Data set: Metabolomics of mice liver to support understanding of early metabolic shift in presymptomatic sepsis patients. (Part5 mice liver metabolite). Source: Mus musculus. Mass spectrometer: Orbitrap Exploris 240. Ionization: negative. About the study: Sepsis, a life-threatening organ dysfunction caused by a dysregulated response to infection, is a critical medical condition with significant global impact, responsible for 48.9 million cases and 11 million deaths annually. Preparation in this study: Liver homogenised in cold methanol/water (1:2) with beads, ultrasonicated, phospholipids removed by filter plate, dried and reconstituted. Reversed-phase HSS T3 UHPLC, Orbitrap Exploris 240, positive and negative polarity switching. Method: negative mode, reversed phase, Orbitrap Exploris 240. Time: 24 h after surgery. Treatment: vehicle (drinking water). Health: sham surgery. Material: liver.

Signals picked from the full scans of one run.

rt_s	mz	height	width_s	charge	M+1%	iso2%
110	278.910	3.8e4	3	-	-	-
110	320.864	3.4e4	9	-	-	-
110	157.931	3.3e4	6	-	-	-
110	170.871	1.4e5	14	-	-	-
110	136.910	1.3e5	19	-	-	-
110	128.878	1.0e5	10	-	-	-
110	158.908	7.8e4	6	-	-	-
110	162.893	5.8e4	18	-	-	-
110	193.877	4.4e4	9	-	-	-
110	138.907	4.2e4	18	-	-	-
110	153.900	3.8e4	13	-	-	-
110	346.865	3.5e4	26	-	-	-
110	299.919	3.5e4	13	-	-	-
111	549.168	1.0e5	5	-	-	-
111	276.139	9.2e4	3	-	-	-
111	172.868	8.5e4	13	-	-	-
111	503.162	4.2e4	3	-	-	-
111	197.890	3.7e4	18	-	-	-
111	149.887	3.5e4	8	-	-	-
112	665.215	9.5e4	3	1	22	-
112	711.221	7.8e4	5	-	-	-
112	334.838	4.1e4	7	-	-	-
112	285.909	3.3e4	21	-	-	-
113	226.900	5.0e4	7	-	-	-
113	221.947	4.4e4	20	-	-	-
114	381.091	4.9e4	3	-	-	-
114	240.872	4.0e4	5	-	-	-
114	348.026	3.7e4	3	-	-	-
114	498.785	3.6e4	6	-	-	-
114	116.928	1.7e5	8	-	-	-
114	161.850	1.7e5	6	-	-	-
114	238.875	1.1e5	6	-	-	-
114	293.885	7.8e4	6	-	-	-
114	303.913	7.3e4	6	-	-	-
114	228.846	7.1e4	6	-	-	-
114	143.884	4.9e4	6	-	-	-
114	252.916	4.8e4	5	-	-	-
114	230.843	4.1e4	6	-	-	-
114	211.918	3.8e4	5	-	-	-
115	229.874	2.0e5	8	-	-	-
